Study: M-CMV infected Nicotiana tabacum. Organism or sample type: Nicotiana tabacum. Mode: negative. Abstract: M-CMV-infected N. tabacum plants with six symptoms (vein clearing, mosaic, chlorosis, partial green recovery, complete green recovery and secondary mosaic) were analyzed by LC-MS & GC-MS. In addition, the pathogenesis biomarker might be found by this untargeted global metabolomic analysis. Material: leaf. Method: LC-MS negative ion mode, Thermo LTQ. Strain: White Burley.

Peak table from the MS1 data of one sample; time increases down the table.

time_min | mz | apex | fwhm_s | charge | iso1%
5.24 | 727.0 | 1.1e3 | 4 | - | -
5.24 | 669.4 | 9.5e2 | 7 | - | -
5.25 | 632.6 | 1.4e3 | 5 | - | -
5.25 | 709.6 | 9.4e2 | 6 | - | -
5.25 | 689.9 | 8.2e2 | 5 | - | -
5.26 | 874.4 | 2.3e3 | 9 | - | -
5.26 | 529.3 | 1.2e3 | 5 | - | -
5.26 | 780.4 | 9.6e2 | 5 | - | -
5.26 | 835.3 | 9.1e2 | 2 | - | -
5.26 | 217.2 | 7.9e2 | 16 | - | -
5.26 | 399.2 | 4.4e3 | 2 | - | -
5.26 | 160.4 | 3.8e3 | 3 | - | -
5.26 | 381.0 | 2.8e3 | 4 | - | -
5.26 | 869.3 | 2.2e3 | 7 | - | -
5.26 | 427.5 | 1.7e3 | 3 | - | -
5.26 | 388.2 | 1.2e3 | 5 | - | -
5.26 | 491.3 | 1.1e3 | 5 | - | -
5.26 | 496.6 | 6.8e2 | 5 | - | -
5.27 | 323.3 | 5.4e3 | 4 | - | -
5.27 | 324.5 | 2.3e3 | 3 | - | -
5.27 | 416.4 | 1.5e3 | 5 | - | -
5.27 | 370.7 | 1.4e3 | 4 | - | -
5.27 | 843.6 | 1.1e3 | 4 | - | -
5.27 | 224.2 | 9.4e2 | 3 | - | -
5.28 | 859.1 | 5.1e3 | 4 | - | -
5.28 | 338.3 | 4.6e3 | 2 | - | -
5.28 | 594.5 | 1.8e3 | 3 | - | -
5.28 | 611.5 | 1.6e3 | 4 | - | -
5.28 | 504.6 | 1.4e3 | 3 | - | -
5.28 | 850.4 | 1.4e3 | 8 | - | -
5.28 | 876.3 | 1.1e3 | 4 | - | -
5.28 | 208.2 | 9.7e2 | 12 | - | -
5.28 | 692.1 | 9.4e2 | 3 | - | -
5.28 | 479.5 | 8.3e2 | 5 | - | -
5.28 | 493.3 | 8.3e2 | 13 | - | -
5.28 | 857.6 | 7.8e2 | 4 | - | -
5.28 | 478.8 | 7.3e2 | 4 | - | -
5.29 | 930.0 | 4.9e3 | 14 | - | -
5.29 | 393.8 | 2.0e3 | 4 | - | -
5.29 | 274.3 | 1.8e3 | 7 | - | -
5.29 | 384.4 | 1.6e3 | 8 | - | -
5.29 | 509.5 | 1.6e3 | 3 | - | -
5.29 | 896.2 | 1.6e3 | 6 | - | -
5.29 | 508.7 | 1.3e3 | 4 | - | -
5.29 | 203.1 | 1.1e3 | 7 | - | -
5.29 | 744.6 | 9.3e2 | 4 | - | -
5.29 | 440.6 | 8.1e2 | 5 | - | -
5.30 | 285.4 | 5.4e3 | 2 | 1 | 24
5.30 | 243.3 | 5.2e3 | 4 | - | -
5.30 | 233.3 | 4.8e3 | 2 | 1 | 22
5.30 | 928.9 | 2.2e3 | 3 | - | -
5.30 | 609.5 | 1.3e3 | 3 | - | -
5.30 | 410.5 | 1.1e3 | 8 | - | -
5.30 | 599.5 | 9.0e2 | 4 | - | -
5.30 | 349.3 | 3.5e3 | 2 | - | -
5.30 | 407.0 | 2.7e3 | 4 | - | -
5.30 | 383.2 | 2.2e3 | 4 | - | -
5.30 | 306.4 | 2.2e3 | 2 | - | -
5.30 | 465.5 | 1.4e3 | 5 | - | -
5.30 | 387.4 | 1.4e3 | 19 | - | -
5.30 | 350.4 | 1.4e3 | 5 | - | -
5.30 | 943.4 | 1.3e3 | 6 | - | -
5.30 | 424.6 | 1.0e3 | 7 | - | -
5.30 | 867.7 | 9.9e2 | 6 | - | -
5.30 | 499.4 | 7.6e2 | 5 | - | -
5.30 | 966.3 | 7.1e2 | 4 | - | -
5.31 | 329.2 | 5.6e3 | 6 | - | -
5.31 | 365.4 | 5.6e3 | 1 | 1 | 28
5.31 | 356.5 | 3.6e3 | 5 | - | -
5.31 | 358.2 | 3.2e3 | 4 | - | -
5.31 | 899.7 | 2.9e3 | 2 | - | -
5.31 | 711.5 | 2.5e3 | 2 | 1 | 60
5.31 | 598.0 | 2.3e3 | 5 | - | -
5.31 | 652.8 | 2.2e3 | 4 | 1 | 60
5.31 | 932.2 | 1.8e3 | 6 | - | -
5.31 | 417.7 | 1.4e3 | 4 | - | -
5.31 | 904.2 | 1.3e3 | 6 | - | -
5.31 | 206.3 | 1.1e3 | 6 | - | -
5.31 | 781.6 | 6.6e2 | 3 | - | -
5.32 | 681.1 | 4.0e3 | 2 | 1 | 57
5.32 | 886.2 | 3.1e3 | 11 | - | -
5.32 | 595.5 | 2.5e3 | 4 | - | -
5.32 | 699.4 | 2.3e3 | 3 | - | -
5.32 | 706.1 | 1.9e3 | 4 | - | -
5.32 | 668.7 | 1.8e3 | 5 | - | -
5.32 | 710.3 | 1.7e3 | 2 | - | -
5.32 | 880.2 | 1.2e3 | 4 | - | -
5.32 | 485.4 | 1.1e3 | 6 | - | -
5.32 | 244.2 | 9.9e2 | 19 | - | -
5.32 | 865.2 | 8.8e2 | 4 | - | -
5.32 | 526.6 | 1.6e3 | 4 | - | -
5.32 | 503.4 | 1.1e3 | 6 | - | -
5.32 | 523.6 | 1.1e3 | 3 | - | -
5.32 | 527.6 | 1.0e3 | 3 | - | -
5.32 | 911.4 | 9.5e2 | 7 | - | -
5.33 | 235.2 | 3.2e3 | 2 | - | -
5.33 | 207.3 | 2.3e3 | 4 | - | -
5.33 | 547.5 | 9.8e2 | 5 | - | -
5.33 | 170.3 | 9.5e2 | 4 | - | -
5.34 | 429.1 | 5.7e3 | 2 | - | -
5.34 | 397.5 | 4.2e3 | 4 | - | -
5.34 | 144.2 | 3.1e3 | 3 | - | -
5.34 | 545.5 | 2.9e3 | 2 | - | -
5.34 | 885.1 | 2.3e3 | 9 | - | -
5.34 | 425.2 | 2.1e3 | 3 | - | -
5.34 | 439.5 | 2.1e3 | 5 | - | -
5.34 | 544.4 | 1.9e3 | 2 | - | -
5.34 | 920.2 | 1.8e3 | 2 | - | -
5.34 | 237.2 | 1.7e3 | 6 | - | -
5.34 | 876.0 | 1.5e3 | 2 | - | -
5.34 | 780.3 | 1.4e3 | 3 | - | -
5.34 | 261.3 | 1.2e3 | 5 | - | -
5.34 | 110.0 | 9.9e2 | 10 | - | -
5.34 | 670.4 | 9.9e2 | 5 | - | -
5.35 | 458.9 | 2.4e3 | 2 | - | -
5.35 | 757.9 | 2.4e3 | 5 | - | -
5.35 | 553.4 | 2.0e3 | 6 | - | -
5.35 | 461.5 | 1.9e3 | 2 | - | -
5.35 | 354.6 | 5.4e3 | 4 | - | -
5.35 | 305.4 | 4.0e3 | 1 | - | -
5.35 | 631.6 | 2.3e3 | 2 | - | -
5.35 | 156.2 | 2.1e3 | 7 | - | -
5.35 | 920.8 | 1.9e3 | 5 | - | -
5.35 | 203.1 | 1.4e3 | 6 | - | -
5.35 | 467.0 | 9.7e2 | 4 | - | -
5.36 | 360.5 | 4.9e3 | 3 | - | -
5.36 | 358.6 | 3.3e3 | 2 | - | -
5.36 | 392.2 | 2.7e3 | 4 | - | -
5.36 | 118.1 | 2.4e3 | 5 | - | -
5.36 | 139.1 | 1.7e3 | 10 | - | -
5.36 | 120.0 | 1.6e3 | 3 | - | -
5.36 | 489.4 | 1.6e3 | 5 | - | -
5.36 | 585.7 | 1.4e3 | 3 | - | -
5.36 | 567.6 | 1.2e3 | 4 | - | -
5.36 | 548.6 | 1.1e3 | 4 | - | -
5.36 | 587.6 | 1.0e3 | 5 | - | -
5.36 | 707.6 | 9.2e2 | 3 | - | -
5.37 | 930.6 | 3.2e3 | 5 | - | -
5.37 | 834.3 | 2.8e3 | 8 | - | -
5.37 | 370.9 | 2.7e3 | 3 | - | -
5.37 | 467.3 | 2.6e3 | 2 | - | -
5.37 | 365.3 | 2.3e3 | 4 | - | -
5.37 | 652.6 | 1.9e3 | 2 | - | -
5.37 | 613.5 | 1.9e3 | 5 | - | -
5.37 | 316.3 | 1.6e3 | 5 | - | -
5.37 | 490.2 | 1.4e3 | 7 | - | -
5.37 | 695.7 | 1.3e3 | 3 | - | -
5.37 | 714.4 | 1.2e3 | 3 | - | -
5.37 | 196.2 | 1.2e3 | 5 | - | -
5.37 | 733.8 | 9.8e2 | 4 | - | -
5.37 | 523.4 | 9.4e2 | 2 | - | -
5.37 | 894.0 | 9.3e2 | 3 | - | -
5.37 | 836.4 | 9.0e2 | 4 | - | -
5.37 | 224.2 | 8.3e2 | 4 | - | -
5.38 | 431.4 | 4.1e3 | 2 | 1 | 33
5.38 | 643.2 | 3.6e3 | 3 | - | -
5.38 | 970.3 | 3.3e3 | 2 | - | -
5.38 | 642.6 | 2.8e3 | 6 | - | -
5.38 | 627.7 | 2.7e3 | 2 | - | -
5.38 | 280.5 | 2.1e3 | 2 | - | -
5.38 | 409.2 | 1.8e3 | 2 | - | -
5.38 | 474.6 | 1.6e3 | 6 | - | -
5.38 | 240.2 | 1.2e3 | 8 | - | -
5.38 | 715.2 | 1.2e3 | 3 | - | -
5.38 | 775.7 | 1.2e3 | 3 | - | -
5.38 | 258.3 | 8.3e2 | 3 | - | -
5.38 | 772.6 | 1.8e3 | 2 | - | -
5.38 | 512.5 | 1.7e3 | 3 | - | -
5.38 | 683.6 | 1.6e3 | 3 | - | -
5.38 | 710.0 | 1.5e3 | 3 | - | -
5.38 | 529.4 | 1.4e3 | 4 | - | -
5.39 | 593.5 | 5.2e3 | 2 | - | -
5.39 | 481.5 | 4.7e3 | 2 | - | -
5.39 | 872.8 | 3.5e3 | 2 | - | -
5.39 | 420.8 | 3.4e3 | 4 | - | -
5.39 | 464.8 | 3.3e3 | 4 | - | -
5.39 | 897.4 | 2.7e3 | 6 | - | -
5.39 | 391.4 | 2.6e3 | 5 | - | -
5.39 | 837.4 | 2.5e3 | 3 | - | -
5.39 | 633.9 | 1.6e3 | 2 | - | -
5.39 | 806.4 | 1.4e3 | 5 | - | -
5.39 | 953.2 | 1.4e3 | 7 | - | -
5.40 | 898.8 | 4.2e3 | 5 | - | -
5.40 | 787.7 | 3.5e3 | 3 | - | -
5.40 | 189.1 | 2.6e3 | 6 | - | -
5.40 | 396.6 | 2.4e3 | 5 | - | -
5.40 | 637.7 | 2.3e3 | 4 | - | -
5.40 | 599.6 | 2.2e3 | 2 | - | -
5.40 | 349.5 | 2.0e3 | 3 | - | -
5.40 | 366.8 | 1.9e3 | 5 | - | -
5.40 | 689.0 | 1.5e3 | 5 | - | -
5.40 | 685.8 | 1.3e3 | 3 | - | -
5.40 | 822.7 | 1.3e3 | 3 | - | -
5.40 | 437.9 | 1.3e3 | 3 | - | -
5.40 | 703.1 | 1.1e3 | 3 | - | -
5.40 | 795.3 | 1.1e3 | 6 | - | -
5.40 | 629.6 | 1.0e3 | 5 | - | -
5.40 | 581.2 | 7.0e2 | 2 | - | -
5.40 | 407.2 | 5.8e3 | 3 | - | -
5.40 | 887.1 | 5.5e3 | 3 | - | -
5.40 | 700.6 | 4.7e3 | 2 | 1 | 68
5.40 | 138.1 | 4.7e3 | 70 | - | -
5.40 | 772.3 | 4.5e3 | 1 | - | -
5.40 | 771.4 | 3.3e3 | 3 | - | -
5.40 | 377.3 | 3.1e3 | 4 | - | -
5.40 | 698.6 | 2.1e3 | 3 | - | -
5.40 | 170.2 | 1.9e3 | 3 | - | -
5.40 | 198.2 | 1.9e3 | 18 | - | -
5.40 | 412.7 | 1.8e3 | 6 | - | -
5.40 | 210.2 | 1.7e3 | 2 | - | -
5.40 | 971.5 | 1.7e3 | 4 | - | -
5.40 | 390.1 | 1.6e3 | 3 | - | -
5.40 | 451.6 | 1.4e3 | 5 | - | -
5.40 | 462.5 | 1.4e3 | 9 | - | -
5.40 | 522.8 | 1.1e3 | 4 | - | -
5.40 | 435.6 | 1.1e3 | 5 | - | -
5.40 | 491.3 | 9.5e2 | 2 | - | -
5.40 | 363.5 | 8.8e2 | 4 | - | -
5.41 | 351.4 | 5.7e3 | 3 | - | -
5.41 | 352.6 | 4.9e3 | 3 | - | -
5.41 | 731.8 | 2.9e3 | 6 | - | -
5.41 | 699.9 | 2.8e3 | 2 | - | -
5.41 | 449.4 | 2.8e3 | 2 | - | -
5.41 | 898.2 | 2.7e3 | 7 | - | -
5.41 | 899.4 | 2.7e3 | 6 | 1 | 69
5.41 | 609.0 | 2.2e3 | 5 | - | -
5.41 | 383.3 | 2.0e3 | 3 | - | -
5.41 | 780.2 | 1.8e3 | 2 | - | -
5.41 | 427.5 | 1.5e3 | 5 | - | -
5.41 | 696.7 | 1.3e3 | 8 | - | -
5.41 | 615.6 | 1.3e3 | 5 | - | -
5.41 | 952.0 | 9.5e2 | 2 | - | -
5.41 | 554.4 | 9.1e2 | 2 | - | -
5.41 | 487.2 | 8.9e2 | 2 | - | -
5.41 | 739.7 | 7.3e2 | 3 | - | -
5.42 | 936.7 | 9.5e2 | 4 | - | -
5.42 | 319.7 | 8.3e2 | 4 | - | -
5.42 | 914.4 | 4.2e3 | 8 | - | -
5.42 | 653.3 | 4.0e3 | 4 | - | -
5.42 | 622.9 | 4.0e3 | 2 | - | -
5.42 | 374.6 | 3.9e3 | 5 | - | -
5.42 | 654.4 | 2.8e3 | 5 | - | -
5.42 | 609.8 | 2.8e3 | 2 | - | -
5.42 | 479.3 | 2.1e3 | 3 | - | -
5.42 | 884.0 | 2.0e3 | 7 | - | -
5.42 | 402.1 | 1.8e3 | 11 | - | -
5.42 | 675.6 | 1.8e3 | 2 | - | -
5.42 | 911.4 | 1.2e3 | 2 | - | -
5.43 | 409.1 | 5.8e3 | 3 | - | -
5.43 | 286.3 | 3.6e3 | 2 | - | -
5.43 | 223.2 | 3.5e3 | 3 | - | -
5.43 | 641.4 | 3.1e3 | 2 | - | -
5.43 | 869.3 | 2.8e3 | 2 | - | -
5.43 | 944.2 | 2.6e3 | 6 | - | -
5.43 | 686.7 | 2.0e3 | 3 | - | -
5.43 | 579.4 | 1.7e3 | 3 | - | -
5.43 | 390.5 | 1.6e3 | 2 | - | -
5.43 | 413.5 | 1.5e3 | 8 | - | -
5.43 | 685.5 | 1.5e3 | 4 | - | -
5.43 | 370.7 | 1.4e3 | 6 | - | -
5.43 | 690.1 | 1.3e3 | 4 | - | -
5.43 | 851.4 | 1.1e3 | 5 | - | -
5.44 | 836.2 | 2.8e3 | 3 | - | -
5.44 | 380.8 | 1.2e3 | 2 | - | -
5.44 | 867.8 | 9.2e2 | 3 | - | -
5.44 | 391.7 | 2.6e3 | 6 | - | -
5.44 | 515.5 | 2.0e3 | 4 | - | -
5.44 | 182.3 | 1.8e3 | 3 | - | -
5.44 | 154.1 | 1.6e3 | 7 | - | -
5.44 | 457.5 | 1.4e3 | 6 | - | -
5.45 | 125.0 | 3.4e3 | 18 | - | -
5.45 | 666.5 | 3.0e3 | 5 | - | -
5.45 | 141.1 | 2.7e3 | 12 | - | -
5.45 | 464.7 | 2.4e3 | 3 | - | -
5.45 | 593.6 | 2.4e3 | 3 | - | -
5.45 | 322.5 | 1.4e3 | 2 | - | -
5.45 | 626.9 | 1.1e3 | 4 | - | -
5.46 | 751.2 | 5.1e3 | 3 | - | -
5.46 | 652.7 | 3.3e3 | 8 | - | -
5.46 | 695.3 | 3.1e3 | 3 | - | -
5.46 | 379.5 | 2.5e3 | 4 | - | -
5.46 | 541.5 | 2.3e3 | 3 | 1 | 43
5.46 | 465.6 | 2.2e3 | 4 | - | -
5.46 | 513.5 | 2.0e3 | 7 | - | -
5.46 | 705.7 | 1.8e3 | 5 | - | -
5.46 | 628.9 | 1.7e3 | 8 | - | -
5.46 | 784.7 | 1.1e3 | 3 | - | -
5.46 | 487.6 | 1.1e3 | 3 | - | -
5.46 | 233.3 | 9.3e2 | 5 | - | -
5.47 | 243.3 | 4.0e3 | 5 | - | -
5.47 | 681.4 | 3.2e3 | 5 | - | -
5.47 | 369.4 | 1.8e3 | 13 | - | -
5.47 | 781.0 | 8.2e2 | 4 | - | -
5.47 | 455.3 | 5.4e3 | 1 | - | -
5.47 | 456.5 | 3.7e3 | 2 | - | -
5.47 | 627.9 | 2.5e3 | 3 | - | -
5.47 | 705.1 | 2.5e3 | 4 | 1 | 66
5.47 | 684.7 | 1.8e3 | 3 | - | -
5.47 | 425.2 | 1.6e3 | 4 | - | -
5.47 | 428.4 | 1.3e3 | 4 | - | -
5.47 | 933.4 | 1.0e3 | 4 | - | -
5.48 | 424.5 | 1.4e3 | 5 | - | -
5.48 | 380.4 | 1.2e3 | 3 | - | -
5.48 | 892.7 | 9.3e2 | 5 | - | -
5.49 | 132.3 | 3.3e3 | 3 | - | -
5.49 | 695.7 | 2.4e3 | 3 | - | -
5.49 | 651.7 | 2.3e3 | 4 | - | -
5.49 | 298.4 | 2.1e3 | 3 | - | -
5.49 | 958.1 | 1.0e3 | 3 | - | -
5.49 | 737.7 | 9.6e2 | 5 | - | -
5.49 | 499.4 | 3.6e3 | 3 | - | -
5.49 | 387.3 | 3.0e3 | 6 | - | -
5.49 | 932.4 | 2.4e3 | 4 | - | -
5.49 | 368.4 | 1.9e3 | 5 | - | -
5.49 | 753.6 | 1.8e3 | 5 | - | -
5.49 | 439.6 | 1.7e3 | 6 | - | -
5.49 | 261.3 | 1.6e3 | 4 | - | -
5.49 | 564.7 | 9.2e2 | 7 | - | -
5.49 | 230.2 | 9.1e2 | 4 | - | -
5.49 | 535.6 | 7.2e2 | 3 | - | -
5.50 | 884.4 | 3.1e3 | 12 | - | -
5.50 | 783.8 | 2.9e3 | 6 | - | -
5.50 | 930.3 | 2.7e3 | 4 | - | -
5.50 | 697.6 | 2.5e3 | 3 | - | -
5.50 | 512.5 | 2.5e3 | 4 | - | -
5.50 | 550.7 | 2.4e3 | 7 | - | -
5.50 | 692.1 | 1.8e3 | 6 | - | -
5.50 | 694.0 | 1.3e3 | 4 | - | -
5.51 | 342.5 | 2.7e3 | 3 | - | -
5.51 | 148.2 | 2.3e3 | 8 | - | -
5.51 | 726.9 | 1.2e3 | 4 | - | -
5.52 | 751.2 | 4.8e3 | 2 | - | -
5.52 | 883.0 | 3.4e3 | 5 | - | -
5.52 | 606.7 | 2.8e3 | 9 | - | -
5.52 | 684.0 | 2.5e3 | 3 | - | -
5.52 | 264.3 | 2.1e3 | 8 | - | -
5.52 | 443.6 | 1.2e3 | 7 | - | -
5.52 | 337.5 | 4.6e3 | 3 | - | -
5.52 | 694.9 | 4.3e3 | 3 | - | -
5.52 | 423.5 | 3.0e3 | 5 | - | -
5.52 | 785.0 | 3.0e3 | 6 | - | -
5.52 | 429.3 | 2.6e3 | 3 | - | -
5.52 | 390.8 | 2.3e3 | 3 | - | -
5.52 | 806.3 | 2.1e3 | 6 | - | -
5.52 | 226.3 | 2.0e3 | 11 | - | -
5.52 | 435.5 | 1.8e3 | 9 | - | -
5.52 | 892.1 | 1.7e3 | 3 | - | -
5.52 | 779.9 | 1.6e3 | 10 | - | -
5.52 | 970.3 | 1.1e3 | 3 | - | -
5.53 | 638.4 | 4.1e3 | 7 | - | -
5.53 | 664.1 | 3.8e3 | 6 | - | -
5.53 | 692.6 | 3.4e3 | 2 | - | -
5.53 | 732.7 | 3.2e3 | 4 | - | -
5.53 | 703.7 | 3.0e3 | 6 | - | -
5.53 | 836.6 | 2.6e3 | 3 | - | -
5.53 | 607.7 | 2.6e3 | 12 | - | -
5.53 | 865.2 | 2.3e3 | 3 | - | -
5.53 | 335.4 | 2.2e3 | 8 | - | -
5.53 | 830.4 | 2.2e3 | 6 | - | -
5.53 | 120.1 | 2.1e3 | 21 | - | -
5.53 | 432.4 | 2.1e3 | 3 | - | -
5.53 | 416.4 | 2.1e3 | 5 | - | -
5.53 | 471.5 | 1.7e3 | 6 | - | -
5.53 | 247.3 | 1.3e3 | 5 | - | -
5.54 | 931.2 | 4.7e3 | 2 | - | -
5.54 | 681.8 | 4.4e3 | 7 | - | -
5.54 | 679.8 | 4.1e3 | 9 | - | -
5.54 | 356.2 | 4.0e3 | 11 | - | -
5.54 | 654.9 | 4.0e3 | 4 | - | -
5.54 | 249.4 | 3.5e3 | 6 | - | -
5.54 | 611.0 | 3.5e3 | 3 | - | -
5.54 | 639.3 | 3.1e3 | 5 | - | -
5.54 | 144.3 | 2.9e3 | 4 | - | -
5.54 | 640.8 | 2.6e3 | 6 | - | -
5.54 | 420.5 | 2.5e3 | 9 | - | -
5.54 | 657.0 | 2.5e3 | 5 | - | -
5.54 | 956.3 | 2.3e3 | 6 | - | -
5.54 | 597.5 | 2.2e3 | 4 | - | -
5.54 | 896.4 | 2.1e3 | 4 | - | -
5.54 | 808.6 | 2.1e3 | 8 | - | -
5.54 | 776.5 | 2.0e3 | 7 | - | -
5.54 | 731.0 | 1.9e3 | 5 | - | -
5.54 | 250.4 | 1.9e3 | 4 | - | -
5.54 | 608.8 | 1.9e3 | 9 | - | -
5.54 | 211.2 | 1.7e3 | 9 | - | -
5.54 | 384.9 | 1.6e3 | 2 | - | -
5.54 | 943.2 | 1.3e3 | 4 | - | -
5.54 | 222.3 | 1.0e3 | 3 | - | -
5.55 | 792.8 | 4.4e3 | 4 | - | -
5.55 | 367.4 | 3.9e3 | 5 | - | -
5.55 | 375.3 | 3.8e3 | 5 | - | -
5.55 | 890.1 | 2.9e3 | 7 | - | -
5.55 | 689.7 | 2.6e3 | 7 | - | -
5.55 | 740.7 | 2.5e3 | 5 | - | -
5.55 | 651.6 | 2.5e3 | 7 | - | -
5.55 | 641.8 | 2.4e3 | 4 | - | -
5.55 | 658.7 | 2.3e3 | 8 | - | -
5.55 | 116.1 | 2.1e3 | 7 | - | -
5.55 | 437.4 | 1.7e3 | 7 | - | -
5.55 | 314.4 | 1.6e3 | 4 | - | -
